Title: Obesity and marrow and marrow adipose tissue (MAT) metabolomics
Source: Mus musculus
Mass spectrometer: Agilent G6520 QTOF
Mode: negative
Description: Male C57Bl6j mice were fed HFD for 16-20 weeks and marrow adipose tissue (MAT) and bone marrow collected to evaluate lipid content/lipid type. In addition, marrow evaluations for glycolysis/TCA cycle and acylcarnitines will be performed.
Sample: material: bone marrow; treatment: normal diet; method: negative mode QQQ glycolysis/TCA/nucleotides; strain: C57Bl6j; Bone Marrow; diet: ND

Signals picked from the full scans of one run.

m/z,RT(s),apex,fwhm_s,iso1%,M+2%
857.387,441,1.5e3,30,-,-
272.003,441,1.2e3,19,-,-
1054.250,441,1.2e3,62,-,-
1033.258,441,1.1e3,51,-,-
1062.237,442,1.2e3,60,-,-
937.339,442,1.1e3,24,-,-
879.373,443,1.6e3,32,-,-
888.503,443,1.2e3,55,-,-
879.468,444,2.8e3,18,-,-
267.073,444,1.3e3,7,-,-
653.627,444,1.3e3,21,-,-
827.492,444,1.2e3,18,-,-
1130.749,444,1.1e3,23,-,-
711.585,444,1.1e3,29,-,-
1044.801,445,1.6e3,19,-,-
722.033,445,1.4e3,11,-,-
870.922,445,1.2e3,19,-,-
924.889,445,1.1e3,25,-,-
132.047,446,2.5e3,41,-,-
706.492,446,1.5e3,73,-,-
1108.213,446,1.1e3,50,-,-
74.026,447,3.0e3,48,-,-
520.272,447,2.0e3,42,-,-
788.436,447,1.3e3,26,-,-
883.367,448,4.2e3,25,-,-
496.271,448,1.5e3,39,-,-
623.546,448,1.1e3,57,-,-
885.361,449,2.4e3,11,-,-
1126.196,449,1.4e3,48,-,-
802.417,450,2.1e3,74,-,-
210.933,450,1.2e3,16,-,-
797.424,451,3.6e3,66,-,-
890.505,451,1.6e3,33,-,-
212.841,452,4.1e3,83,-,-
892.499,452,1.1e3,44,-,-
1068.238,453,1.4e3,16,-,-
301.046,454,1.9e3,41,-,-
887.458,455,2.2e3,10,-,-
114.022,456,3.3e3,47,-,-
623.550,456,1.1e3,10,-,-
1036.250,457,1.4e3,67,-,-
129.037,458,1.4e3,13,-,-
945.322,458,1.1e3,31,-,-
1068.241,459,1.2e3,16,-,-
208.936,462,1.6e3,46,-,-
838.952,462,1.4e3,14,-,-
272.001,463,1.5e3,13,-,-
146.049,465,1.4e3,12,-,-
172.960,465,1.3e3,16,-,-
232.927,466,1.4e3,23,-,-
1120.196,466,1.2e3,7,-,-
155.065,468,2.6e3,59,-,-
887.452,468,1.3e3,8,-,-
269.983,469,1.3e3,18,-,-
270.978,470,3.2e3,28,-,-
244.130,470,2.7e3,8,-,-
173.094,470,2.2e3,14,-,-
414.236,470,1.9e3,8,-,-
261.059,470,1.4e3,61,-,-
212.023,471,3.7e3,8,-,-
298.990,471,3.5e3,5,-,-
350.111,471,2.6e3,15,-,-
203.103,471,2.4e3,6,-,-
251.106,471,1.7e3,27,-,-
267.147,471,1.4e3,6,-,-
159.079,471,1.4e3,16,-,-
358.000,471,1.3e3,6,-,-
160.063,472,3.7e3,6,-,-
146.048,472,2.5e3,25,-,-
468.109,472,1.9e3,27,-,-
470.107,472,1.6e3,21,-,-
174.020,472,1.5e3,7,-,-
302.114,472,1.4e3,10,-,-
88.041,472,1.4e3,6,-,-
137.037,472,1.2e3,9,-,-
230.117,472,1.1e3,14,-,-
250.836,473,3.2e3,4,-,-
248.840,473,2.5e3,4,-,-
115.023,473,2.5e3,7,-,-
116.036,473,1.6e3,6,-,-
119.037,473,1.5e3,17,-,-
185.996,474,3.4e3,11,-,-
226.925,474,3.0e3,4,-,-
89.026,474,2.8e3,5,-,-
129.029,474,2.5e3,6,-,-
316.809,474,2.4e3,7,-,-
111.008,474,2.2e3,4,-,-
108.992,474,1.5e3,4,-,-
655.346,474,1.5e3,8,-,-
314.811,474,1.5e3,4,-,-
260.846,474,1.5e3,6,-,-
152.998,475,3.7e3,17,-,-
258.850,475,3.3e3,14,-,-
193.011,475,3.1e3,7,-,-
185.015,476,3.8e3,12,-,-
298.844,476,1.8e3,15,-,-
422.773,476,1.8e3,10,-,-
568.736,476,1.6e3,45,-,-
632.709,476,1.5e3,7,-,-
437.075,476,1.3e3,15,-,-
418.071,477,2.0e3,13,-,-
296.846,477,1.7e3,38,-,-
616.738,477,1.6e3,6,-,-
680.715,478,2.2e3,43,-,-
362.819,478,2.1e3,14,-,-
176.046,478,1.7e3,33,-,-
634.708,478,1.6e3,29,-,-
210.039,478,1.3e3,6,-,-
214.049,479,4.7e3,59,-,-
150.018,479,2.1e3,7,-,-
558.778,479,1.6e3,14,-,-
874.660,479,1.5e3,6,-,-
329.987,479,1.3e3,15,-,-
838.640,479,1.2e3,9,-,-
847.637,479,1.2e3,25,-,-
272.010,479,1.1e3,5,-,-
280.899,480,3.1e3,6,-,-
296.927,480,1.4e3,38,-,-
886.636,480,1.3e3,8,-,-
420.069,480,1.2e3,15,-,-
992.592,480,1.2e3,6,-,-
1030.578,480,1.1e3,7,-,-
927.634,480,1.1e3,11,-,-
388.859,481,1.7e3,195,-,-
942.629,481,1.6e3,7,-,-
460.833,481,1.4e3,12,-,-
930.669,481,1.3e3,6,-,-
282.894,482,1.9e3,128,-,-
402.890,482,1.9e3,116,-,-
892.655,482,1.9e3,38,-,-
950.615,482,1.7e3,5,-,-
882.672,482,1.6e3,8,-,-
680.782,482,1.3e3,9,-,-
1050.570,482,1.3e3,6,-,-
845.648,482,1.3e3,15,-,-
182.925,482,1.2e3,30,-,-
606.784,482,1.2e3,10,-,-
1064.564,482,1.2e3,9,-,-
446.818,482,1.2e3,16,-,-
926.617,482,1.2e3,13,-,-
486.896,482,1.1e3,8,-,-
928.621,482,1.1e3,6,89,-
486.888,483,1.5e3,12,-,-
940.631,483,1.4e3,8,-,-
924.623,483,1.2e3,14,-,-
906.611,483,1.2e3,9,-,-
494.910,483,1.2e3,11,-,-
444.822,483,1.2e3,13,-,-
1078.572,483,1.2e3,7,-,-
814.660,483,1.2e3,15,-,-
1172.506,483,1.1e3,8,-,-
1001.602,483,1.1e3,10,-,-
972.599,483,1.1e3,10,-,-
280.978,484,2.2e3,120,-,-
1164.528,484,1.4e3,9,-,-
858.698,484,1.2e3,7,-,-
1026.603,484,1.2e3,7,-,-
790.669,484,1.2e3,10,-,-
1174.493,484,1.1e3,14,-,-
1152.569,485,2.1e3,13,-,-
1028.630,485,1.5e3,7,-,-
898.632,485,1.5e3,28,-,-
841.664,485,1.4e3,7,-,-
860.689,485,1.2e3,7,-,-
848.641,485,1.2e3,7,-,-
976.603,485,1.2e3,12,-,-
830.676,485,1.2e3,13,-,-
1009.583,485,1.1e3,11,-,-
1070.591,485,1.1e3,10,-,-
834.685,486,2.4e3,11,-,-
942.643,486,1.5e3,6,-,-
941.632,486,1.2e3,8,-,-
1134.573,486,1.2e3,12,-,-
1110.568,486,1.1e3,6,-,-
1100.569,486,1.1e3,7,-,-
788.685,487,2.1e3,8,-,-
870.639,487,1.9e3,12,-,-
812.680,487,1.6e3,14,-,-
1060.557,487,1.3e3,20,-,-
972.620,487,1.2e3,11,-,-
1005.591,487,1.2e3,17,100,-
526.905,487,1.1e3,23,-,-
470.944,488,1.5e3,15,-,-
1062.569,488,1.3e3,13,-,-
1024.608,488,1.3e3,11,-,-
288.891,488,1.3e3,14,-,-
1116.547,488,1.3e3,11,-,-
752.747,488,1.2e3,12,-,-
1057.579,488,1.2e3,13,-,-
900.623,488,1.2e3,6,-,-
1155.551,488,1.2e3,11,-,-
1192.538,488,1.2e3,11,-,-
1084.565,488,1.1e3,11,-,-
362.981,489,2.5e3,86,-,-
484.897,489,1.6e3,28,-,-
444.902,489,1.5e3,111,-,-
1012.575,489,1.5e3,8,-,-
813.662,489,1.4e3,11,-,-
1118.533,489,1.4e3,17,-,-
928.605,489,1.3e3,15,-,-
